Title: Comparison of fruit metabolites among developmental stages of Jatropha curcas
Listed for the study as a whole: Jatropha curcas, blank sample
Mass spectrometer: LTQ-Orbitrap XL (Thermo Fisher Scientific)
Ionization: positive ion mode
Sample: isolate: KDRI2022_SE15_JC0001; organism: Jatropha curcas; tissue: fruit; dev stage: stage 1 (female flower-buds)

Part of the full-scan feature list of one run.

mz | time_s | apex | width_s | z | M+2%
753.093 | 1442 | 1.4e6 | 15 | 1 | 9
417.118 | 1444 | 3.3e6 | 9 | 1 | 1
433.113 | 1450 | 2.3e6 | 9 | 1 | 2
158.003 | 1452 | 1.5e6 | 20 | - | -
389.180 | 1462 | 8.9e6 | 10 | 1 | 1
424.217 | 1462 | 8.9e6 | 10 | 1 | 2
102.091 | 1462 | 2.4e6 | 29 | - | -
307.102 | 1462 | 1.8e6 | 10 | 1 | 2
289.092 | 1462 | 1.4e6 | 10 | 1 | -
429.173 | 1462 | 9.5e5 | 10 | 1 | -
830.402 | 1462 | 9.5e5 | 7 | 1 | 12
305.065 | 1466 | 8.6e5 | 9 | 1 | -
158.003 | 1470 | 1.6e6 | 21 | - | -
102.091 | 1474 | 2.5e6 | 6 | - | -
158.003 | 1474 | 1.5e6 | 8 | - | -
587.103 | 1475 | 1.3e6 | 10 | 1 | 5
341.232 | 1489 | 2.2e6 | 9 | 1 | 1
285.169 | 1490 | 3.0e6 | 9 | 1 | -
102.091 | 1490 | 2.4e6 | 9 | - | -
158.003 | 1500 | 1.5e6 | 32 | - | -
102.091 | 1507 | 2.0e6 | 9 | - | -
102.091 | 1511 | 2.4e6 | 7 | - | -
193.049 | 1515 | 1.7e6 | 13 | 1 | -
102.091 | 1518 | 2.1e6 | 7 | - | -
419.264 | 1520 | 1.3e6 | 10 | 1 | -
102.091 | 1522 | 2.3e6 | 23 | - | -
494.259 | 1530 | 1.4e6 | 12 | 1 | 3
477.233 | 1530 | 1.1e6 | 8 | 1 | 2
647.124 | 1530 | 9.9e5 | 10 | 1 | 7
517.264 | 1532 | 2.5e6 | 10 | 1 | 4
452.240 | 1536 | 1.1e6 | 8 | 1 | 1
102.091 | 1540 | 2.0e6 | 10 | - | -
102.091 | 1544 | 2.3e6 | 10 | - | -
466.264 | 1544 | 2.0e6 | 13 | 1 | 2
417.118 | 1545 | 3.5e6 | 9 | 1 | 2
163.133 | 1547 | 9.9e5 | 6 | - | -
102.091 | 1549 | 2.1e6 | 13 | - | -
163.133 | 1553 | 3.5e6 | 13 | 1 | 1
345.060 | 1555 | 5.9e6 | 9 | 1 | 1
1013.220 | 1555 | 8.7e5 | 9 | 1 | 17
102.091 | 1566 | 2.1e6 | 13 | - | -
158.003 | 1566 | 1.3e6 | 21 | - | -
102.091 | 1570 | 2.4e6 | 36 | - | -
466.264 | 1570 | 1.4e6 | 13 | 1 | 2
102.091 | 1593 | 2.0e6 | 7 | - | -
158.003 | 1593 | 1.3e6 | 55 | - | -
207.159 | 1602 | 2.8e6 | 13 | 1 | 5
224.185 | 1602 | 1.6e6 | 13 | 1 | 1
102.091 | 1611 | 2.2e6 | 13 | - | -
102.091 | 1613 | 2.1e6 | 9 | - | -
102.091 | 1634 | 2.3e6 | 33 | - | -
211.133 | 1643 | 6.1e6 | 11 | 1 | 1
229.143 | 1643 | 1.7e6 | 11 | 1 | -
158.003 | 1647 | 9.1e5 | 7 | - | -
102.091 | 1669 | 2.2e6 | 30 | - | -
158.003 | 1671 | 1.1e6 | 28 | - | -
102.091 | 1690 | 2.1e6 | 9 | - | -
102.091 | 1699 | 2.6e6 | 9 | - | -
810.414 | 1699 | 2.0e6 | 879 | 2 | -
158.003 | 1701 | 1.1e6 | 17 | - | -
102.091 | 1703 | 2.3e6 | 21 | - | -
102.091 | 1716 | 2.2e6 | 8 | - | -
102.091 | 1722 | 2.1e6 | 9 | - | -
102.091 | 1726 | 1.8e6 | 8 | - | -
287.055 | 1744 | 2.8e6 | 14 | 1 | 1
531.352 | 1753 | 1.4e6 | 9 | 1 | 4
102.091 | 1759 | 2.2e6 | 18 | - | -
102.091 | 1766 | 2.2e6 | 8 | - | -
102.091 | 1774 | 2.3e6 | 23 | - | -
102.091 | 1791 | 2.2e6 | 15 | - | -
346.258 | 1802 | 3.7e6 | 11 | 1 | 1
293.211 | 1802 | 2.7e6 | 11 | 1 | 1
102.091 | 1802 | 2.2e6 | 22 | - | -
311.221 | 1802 | 1.6e6 | 11 | 1 | 2
275.200 | 1802 | 1.5e6 | 11 | 1 | -
227.128 | 1811 | 8.9e5 | 12 | 1 | -
102.091 | 1817 | 2.1e6 | 23 | - | -
273.075 | 1833 | 7.3e7 | 12 | 1 | 1
102.091 | 1841 | 2.1e6 | 11 | - | -
934.420 | 1845 | 3.1e6 | 9 | 1 | 14
467.713 | 1845 | 1.9e6 | 9 | 2 | -
529.336 | 1848 | 2.4e6 | 17 | 1 | 4
511.326 | 1848 | 1.5e6 | 15 | 1 | 5
102.091 | 1852 | 2.3e6 | 20 | - | -
443.300 | 1858 | 9.9e5 | 11 | 1 | 4
102.091 | 1867 | 1.7e6 | 8 | - | -
348.274 | 1869 | 1.2e6 | 30 | 1 | -
102.091 | 1873 | 2.3e6 | 19 | - | -
523.290 | 1875 | 1.1e6 | 10 | 1 | 4
273.075 | 1881 | 6.4e6 | 11 | 1 | 1
102.091 | 1894 | 2.2e6 | 35 | - | -
269.174 | 1901 | 1.6e6 | 11 | 1 | 1
485.310 | 1903 | 8.7e5 | 17 | 1 | 3
491.300 | 1908 | 9.2e5 | 20 | 1 | 4
102.091 | 1922 | 2.1e6 | 17 | - | -
102.091 | 1931 | 2.1e6 | 15 | - | -
102.091 | 1944 | 2.1e6 | 10 | - | -
102.091 | 1948 | 2.0e6 | 6 | - | -
102.091 | 1954 | 2.1e6 | 6 | - | -
102.091 | 1956 | 1.8e6 | 9 | - | -
309.206 | 1965 | 2.3e6 | 11 | 1 | 1
102.091 | 1965 | 2.2e6 | 15 | - | -
327.216 | 1965 | 1.8e6 | 11 | 1 | 1
289.237 | 1965 | 1.2e6 | 11 | 1 | -
441.284 | 1967 | 3.0e6 | 17 | 1 | 2
102.091 | 1970 | 1.8e6 | 11 | - | -
344.243 | 1985 | 1.1e6 | 11 | 1 | -
102.091 | 1991 | 2.1e6 | 25 | - | -
102.091 | 1995 | 2.0e6 | 9 | - | -
102.091 | 2006 | 2.0e6 | 8 | - | -
536.334 | 2012 | 9.2e5 | 11 | 1 | 4
102.091 | 2017 | 1.9e6 | 8 | - | -
102.091 | 2029 | 1.9e6 | 7 | - | -
102.091 | 2034 | 2.1e6 | 11 | - | -
102.091 | 2041 | 2.0e6 | 12 | - | -
102.091 | 2056 | 2.1e6 | 20 | - | -
435.250 | 2058 | 3.4e6 | 84 | 1 | 2
311.221 | 2065 | 1.6e6 | 13 | 1 | 1
102.091 | 2074 | 2.2e6 | 22 | - | -
345.060 | 2078 | 1.1e6 | 13 | 1 | -
102.091 | 2094 | 2.1e6 | 25 | - | -
213.148 | 2114 | 3.4e6 | 11 | 1 | 1
195.138 | 2114 | 2.8e6 | 11 | 1 | -
102.091 | 2118 | 1.9e6 | 13 | - | -
102.091 | 2133 | 2.2e6 | 21 | - | -
228.196 | 2137 | 9.2e5 | 23 | 1 | -
102.091 | 2141 | 2.1e6 | 16 | - | -
102.091 | 2160 | 2.1e6 | 7 | - | -
207.138 | 2161 | 1.8e6 | 11 | 1 | -
225.148 | 2163 | 1.4e6 | 13 | 1 | 1
102.091 | 2171 | 1.9e6 | 9 | - | -
473.362 | 2172 | 1.0e7 | 12 | 1 | 5
249.206 | 2172 | 7.3e6 | 20 | 1 | 1
266.232 | 2172 | 2.0e6 | 20 | 1 | 1
455.352 | 2174 | 7.8e6 | 12 | 1 | 5
981.739 | 2174 | 7.2e6 | 9 | 1 | 24
102.091 | 2174 | 2.1e6 | 21 | - | -
271.188 | 2174 | 2.0e6 | 20 | 1 | 1
437.341 | 2174 | 1.6e6 | 12 | 1 | 6
328.248 | 2180 | 9.9e5 | 11 | 1 | 1
387.180 | 2184 | 2.1e6 | 12 | 1 | 2
404.207 | 2184 | 1.5e6 | 14 | 1 | 2
677.374 | 2186 | 3.0e6 | 12 | 1 | 8
694.401 | 2186 | 2.7e6 | 12 | 1 | 7
659.363 | 2186 | 1.5e6 | 12 | 1 | 8
497.311 | 2186 | 1.4e6 | 12 | 1 | 3
353.268 | 2186 | 1.3e6 | 12 | 1 | -
309.206 | 2188 | 1.7e6 | 14 | 1 | 1
102.091 | 2199 | 1.8e6 | 7 | - | -
253.086 | 2209 | 5.6e7 | 13 | 1 | 1
102.091 | 2214 | 1.7e6 | 6 | - | -
789.484 | 2217 | 1.9e6 | 26 | - | -
102.091 | 2218 | 2.3e6 | 7 | - | -
767.502 | 2221 | 1.1e8 | 14 | 1 | 11
102.091 | 2227 | 2.3e6 | 11 | - | -
102.091 | 2234 | 2.1e6 | 7 | - | -
102.091 | 2237 | 2.0e6 | 12 | - | -
275.200 | 2237 | 1.0e6 | 12 | 1 | 2
102.091 | 2246 | 1.8e6 | 5 | - | -
311.221 | 2248 | 5.1e6 | 10 | 1 | 1
293.211 | 2248 | 2.0e6 | 19 | 1 | 2
102.091 | 2250 | 2.3e6 | 9 | - | -
102.091 | 2255 | 1.9e6 | 9 | - | -
435.250 | 2264 | 9.0e5 | 59 | 1 | -
476.277 | 2274 | 1.9e6 | 11 | 1 | 2
102.091 | 2277 | 2.0e6 | 34 | - | -
349.237 | 2287 | 1.1e6 | 11 | 1 | 3
293.211 | 2292 | 1.7e6 | 11 | 1 | 2
328.248 | 2292 | 1.1e6 | 11 | 1 | 1
102.091 | 2298 | 1.6e6 | 8 | - | -
520.266 | 2307 | 1.0e6 | 13 | 1 | 3
102.091 | 2319 | 1.8e6 | 9 | - | -
102.091 | 2332 | 2.0e6 | 15 | - | -
595.287 | 2347 | 1.7e6 | 16 | 1 | 6
295.226 | 2359 | 2.8e6 | 11 | 1 | 1
313.237 | 2359 | 1.6e6 | 11 | 1 | 2
102.091 | 2364 | 2.1e6 | 20 | - | -
293.211 | 2375 | 4.9e6 | 11 | 1 | 2
102.091 | 2375 | 2.0e6 | 24 | - | -
333.203 | 2375 | 1.8e6 | 11 | 1 | 2
311.221 | 2375 | 1.2e6 | 11 | 1 | 1
295.226 | 2387 | 2.3e6 | 11 | 1 | 1
330.264 | 2387 | 1.2e6 | 11 | 1 | 1
335.219 | 2387 | 1.0e6 | 13 | 1 | 1
102.091 | 2392 | 1.9e6 | 8 | - | -
864.555 | 2412 | 1.2e7 | 14 | 1 | 12
881.582 | 2412 | 2.0e6 | 14 | 1 | 11
886.537 | 2414 | 1.9e6 | 19 | 1 | 11
102.091 | 2416 | 2.3e6 | 7 | - | -
478.292 | 2432 | 5.4e6 | 12 | 1 | 3
518.324 | 2441 | 3.4e6 | 16 | 1 | 4
497.310 | 2450 | 2.5e6 | 11 | 1 | 4
532.348 | 2450 | 2.4e6 | 11 | 1 | 4
353.268 | 2450 | 2.4e6 | 11 | 1 | 2
102.091 | 2450 | 1.9e6 | 7 | - | -
102.091 | 2460 | 2.0e6 | 15 | - | -
295.226 | 2473 | 2.2e6 | 11 | 1 | 2
102.091 | 2476 | 1.8e6 | 9 | - | -
102.091 | 2489 | 2.0e6 | 21 | - | -
522.282 | 2495 | 1.5e6 | 19 | 1 | 4
293.211 | 2497 | 1.3e7 | 13 | 1 | 1
457.367 | 2500 | 2.0e6 | 13 | 1 | 4
439.357 | 2500 | 1.2e6 | 13 | 1 | 5
277.216 | 2510 | 2.1e6 | 13 | 1 | 2
102.091 | 2512 | 1.6e6 | 20 | - | -
102.091 | 2524 | 1.7e6 | 5 | - | -
277.216 | 2526 | 2.4e6 | 13 | 1 | 2
102.091 | 2531 | 1.6e6 | 7 | - | -
439.357 | 2533 | 1.0e6 | 11 | 1 | 5
102.091 | 2541 | 1.7e6 | 15 | - | -
102.091 | 2553 | 1.6e6 | 8 | - | -
309.206 | 2555 | 8.9e5 | 12 | 1 | -
485.287 | 2557 | 2.4e6 | 37 | 1 | 2
102.091 | 2557 | 1.8e6 | 14 | - | -
467.276 | 2557 | 1.1e6 | 37 | 1 | 3
313.273 | 2557 | 8.6e5 | 37 | 1 | 2
102.091 | 2571 | 1.7e6 | 12 | - | -
597.303 | 2579 | 1.9e6 | 21 | 1 | 5
102.091 | 2590 | 1.7e6 | 12 | - | -
102.091 | 2601 | 1.9e6 | 13 | - | -
293.211 | 2603 | 3.5e6 | 20 | 1 | 2
811.417 | 2612 | 9.1e5 | 1163 | - | -
102.091 | 2614 | 1.8e6 | 22 | - | -
279.232 | 2636 | 1.2e6 | 15 | 1 | 2
810.415 | 2640 | 2.1e6 | 1166 | 2 | -
786.600 | 2640 | 9.4e5 | 560 | - | -
102.091 | 2647 | 1.5e6 | 23 | - | -
102.091 | 2666 | 1.6e6 | 21 | - | -
102.091 | 2676 | 1.3e6 | 17 | - | -
102.091 | 2682 | 1.5e6 | 40 | - | -
295.226 | 2714 | 3.7e6 | 13 | 1 | 2
520.339 | 2716 | 6.6e6 | 28 | 1 | 4
102.091 | 2716 | 1.5e6 | 7 | - | -
102.091 | 2739 | 1.4e6 | 6 | - | -
102.091 | 2747 | 1.3e6 | 23 | - | -
102.091 | 2771 | 1.0e6 | 8 | - | -
102.091 | 2789 | 1.4e6 | 27 | - | -
540.612 | 2800 | 9.4e5 | 810 | 3 | -
102.091 | 2806 | 1.1e6 | 17 | - | -
102.091 | 2810 | 1.1e6 | 17 | - | -
102.091 | 2827 | 1.0e6 | 8 | - | -
102.091 | 2838 | 1.1e6 | 25 | - | -
433.235 | 2847 | 2.8e6 | 34 | 1 | 2
335.258 | 2861 | 9.6e5 | 32 | 1 | 2
353.268 | 2863 | 1.0e6 | 13 | 1 | 2
337.274 | 3013 | 8.6e5 | 11 | 1 | 2
609.280 | 3030 | 2.2e6 | 1183 | 1 | 7
607.291 | 3038 | 3.4e6 | 30 | 1 | 7
338.342 | 3080 | 7.5e6 | 46 | 1 | 3
607.255 | 3154 | 1.3e6 | 14 | 1 | 7
376.038 | 3271 | 4.1e6 | 704 | 1 | 98
380.032 | 3271 | 1.2e6 | 620 | - | -
441.373 | 3306 | 2.3e6 | 20 | 1 | 5
593.276 | 3320 | 6.2e6 | 13 | 1 | 7
235.180 | 3328 | 1.0e7 | 1182 | 1 | -
282.279 | 3368 | 1.3e6 | 17 | 1 | 2
621.271 | 3411 | 2.3e6 | 9 | 1 | 7
